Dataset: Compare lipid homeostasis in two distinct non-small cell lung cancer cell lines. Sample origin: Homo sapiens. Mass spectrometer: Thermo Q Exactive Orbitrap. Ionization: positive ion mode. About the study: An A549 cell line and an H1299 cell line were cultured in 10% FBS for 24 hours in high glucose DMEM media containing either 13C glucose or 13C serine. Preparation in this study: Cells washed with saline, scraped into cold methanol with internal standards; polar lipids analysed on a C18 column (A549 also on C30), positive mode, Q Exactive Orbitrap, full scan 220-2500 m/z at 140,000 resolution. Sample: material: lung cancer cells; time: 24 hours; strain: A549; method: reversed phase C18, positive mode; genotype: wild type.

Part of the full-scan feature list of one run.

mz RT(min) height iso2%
377.1451 1.05 2.6e6 -
572.4880 1.05 6.8e5 -
600.5193 1.05 6.1e5 -
776.5255 1.07 3.4e6 -
771.5702 1.07 3.1e6 -
763.5818 1.07 3.0e6 -
242.0997 1.07 2.9e6 -
448.6673 1.08 3.5e6 -
504.6289 1.08 3.5e6 -
662.5308 1.08 3.4e6 -
902.3540 1.08 3.4e6 -
793.4606 1.08 3.4e6 -
896.3625 1.08 3.4e6 -
668.5220 1.08 3.4e6 -
724.4833 1.08 3.4e6 -
376.7316 1.08 3.3e6 -
446.6703 1.08 3.3e6 -
622.5433 1.08 3.2e6 -
544.6166 1.08 3.2e6 -
788.4331 1.08 3.2e6 -
802.4105 1.08 3.0e6 -
562.5875 1.08 3.0e6 -
566.5818 1.08 3.0e6 -
1012.2805 1.08 3.0e6 -
972.2922 1.08 3.0e6 -
722.4864 1.08 2.9e6 -
508.6231 1.08 2.9e6 -
794.4222 1.08 2.8e6 -
962.3098 1.08 2.8e6 -
1020.2686 1.08 2.7e6 -
795.4578 1.08 2.7e6 -
388.7116 1.08 2.6e6 -
436.6873 1.08 2.6e6 -
726.4805 1.08 2.5e6 -
431.9953 1.08 2.5e6 -
270.7974 1.08 2.4e6 -
620.5461 1.08 2.4e6 -
390.7087 1.08 2.3e6 -
260.8145 1.08 2.2e6 -
450.6644 1.08 2.1e6 -
602.5750 1.08 2.0e6 -
206.1297 1.08 1.7e6 -
612.5602 1.08 1.6e6 -
720.4897 1.08 1.5e6 -
318.7731 1.08 1.5e6 -
274.7916 1.08 1.5e6 -
952.3240 1.08 1.5e6 -
519.7344 1.08 1.4e6 -
670.5193 1.08 1.4e6 -
386.7143 1.08 1.3e6 -
461.7756 1.08 1.3e6 -
444.6732 1.08 1.3e6 -
489.9541 1.08 1.2e6 -
285.9027 1.08 1.2e6 -
343.8614 1.08 1.2e6 -
579.6899 1.08 1.1e6 -
287.8997 1.08 1.1e6 -
521.7312 1.08 1.0e6 -
345.8583 1.08 1.0e6 -
547.9127 1.08 1.0e6 -
200.8591 1.08 9.8e5 -
607.8674 1.08 9.6e5 -
403.8169 1.08 9.1e5 -
459.7785 1.08 8.2e5 -
549.9081 1.08 8.0e5 -
491.9491 1.08 7.6e5 -
218.1386 1.08 7.5e5 -
204.1230 1.08 7.4e5 -
605.8715 1.08 7.1e5 -
272.7944 1.09 3.1e6 -
624.5404 1.09 3.0e6 -
572.6552 1.09 2.9e6 -
512.6996 1.09 2.8e6 -
398.7792 1.09 2.5e6 -
570.6583 1.09 2.3e6 -
806.4870 1.09 2.3e6 -
804.4896 1.09 2.1e6 -
680.5018 1.09 2.0e6 -
808.4840 1.09 1.7e6 -
632.6111 1.09 1.7e6 -
516.6936 1.09 1.7e6 -
714.6139 1.09 1.5e6 -
271.9646 1.09 1.3e6 -
458.7350 1.09 1.1e6 -
330.7528 1.09 9.5e5 -
646.5881 1.09 7.9e5 -
433.9916 1.09 7.8e5 -
454.7409 1.11 3.5e6 -
538.7410 1.11 3.3e6 -
596.7000 1.11 3.2e6 -
594.7029 1.11 3.1e6 -
208.0695 1.11 3.0e6 -
676.7063 1.11 3.0e6 -
678.7031 1.11 2.9e6 -
514.6966 1.11 2.8e6 -
480.7825 1.11 2.8e6 -
456.7379 1.11 2.8e6 -
227.0623 1.11 2.8e6 -
476.7885 1.11 2.7e6 -
654.6586 1.11 2.6e6 -
816.6679 1.11 2.6e6 -
828.5345 1.11 2.4e6 -
616.7504 1.11 2.3e6 -
830.5317 1.11 2.3e6 -
734.6645 1.11 2.3e6 -
394.7853 1.11 2.3e6 -
794.6203 1.11 2.2e6 -
852.5790 1.11 2.2e6 -
736.6618 1.11 2.2e6 -
534.7473 1.11 2.2e6 -
712.6172 1.11 2.1e6 -
319.0641 1.11 2.1e6 -
338.8236 1.11 2.0e6 -
652.6618 1.11 2.0e6 -
854.5764 1.11 1.9e6 -
452.7438 1.11 1.8e6 -
598.6968 1.11 1.7e6 -
336.8265 1.11 1.6e6 -
770.5762 1.11 1.6e6 -
674.7093 1.11 1.6e6 -
710.6203 1.11 1.6e6 -
656.6555 1.11 1.6e6 -
738.6593 1.11 1.6e6 -
592.7060 1.11 1.5e6 -
850.5809 1.11 1.5e6 -
282.8621 1.11 1.5e6 -
792.6233 1.11 1.4e6 -
796.6180 1.11 1.4e6 -
826.5373 1.11 1.4e6 -
540.7383 1.11 1.3e6 -
412.7562 1.11 1.3e6 -
552.7182 1.11 1.3e6 -
832.5287 1.11 1.3e6 -
772.5730 1.11 1.2e6 -
438.7977 1.11 1.2e6 -
210.0849 1.11 1.2e6 -
610.6766 1.11 1.2e6 -
612.6741 1.11 1.1e6 -
340.8208 1.11 1.0e6 -
482.7793 1.11 9.8e5 -
692.6799 1.11 8.6e5 -
294.8418 1.11 8.3e5 -
205.0683 1.11 6.8e5 -
620.7445 1.12 3.5e6 -
784.7510 1.12 3.5e6 -
702.7477 1.12 3.5e6 -
558.7917 1.12 3.4e6 -
562.7856 1.12 3.3e6 -
422.8236 1.12 3.3e6 -
840.7121 1.12 3.2e6 -
842.7099 1.12 3.2e6 -
236.8834 1.12 3.2e6 -
504.8268 1.12 3.1e6 -
302.9124 1.12 3.0e6 -
360.8710 1.12 3.0e6 -
760.7061 1.12 2.9e6 -
758.7095 1.12 2.9e6 -
818.6650 1.12 2.8e6 -
362.8680 1.12 2.8e6 -
238.8806 1.12 2.4e6 -
698.7537 1.12 2.3e6 -
876.6237 1.12 2.3e6 -
436.8008 1.12 2.1e6 -
304.9095 1.12 1.9e6 -
898.6711 1.12 1.8e6 -
780.7565 1.12 1.8e6 -
820.6621 1.12 1.8e6 -
874.6263 1.12 1.8e6 -
576.7626 1.12 1.8e6 -
878.6218 1.12 1.7e6 -
922.7152 1.12 1.6e6 -
680.7005 1.12 1.6e6 -
704.7448 1.12 1.6e6 -
844.7072 1.12 1.5e6 -
494.7594 1.12 1.5e6 -
634.7214 1.12 1.5e6 -
762.7037 1.12 1.4e6 -
622.7413 1.12 1.4e6 -
434.8036 1.12 1.4e6 -
786.7482 1.12 1.3e6 -
578.7600 1.12 1.3e6 -
756.7119 1.12 1.3e6 -
718.7225 1.12 1.2e6 -
660.7637 1.12 1.1e6 -
564.7830 1.12 1.1e6 -
554.7153 1.12 1.1e6 -
224.9036 1.12 1.1e6 -
958.6277 1.12 1.1e6 -
364.8650 1.12 1.1e6 -
296.8389 1.12 1.1e6 -
774.6828 1.12 1.0e6 -
646.7862 1.12 9.9e5 -
656.7687 1.12 9.5e5 -
694.6778 1.12 8.7e5 -
752.6365 1.12 8.4e5 -
814.6696 1.12 8.2e5 -
868.5535 1.12 7.7e5 -
378.8421 1.12 7.4e5 -
640.7947 1.13 3.5e6 -
586.8301 1.13 3.4e6 -
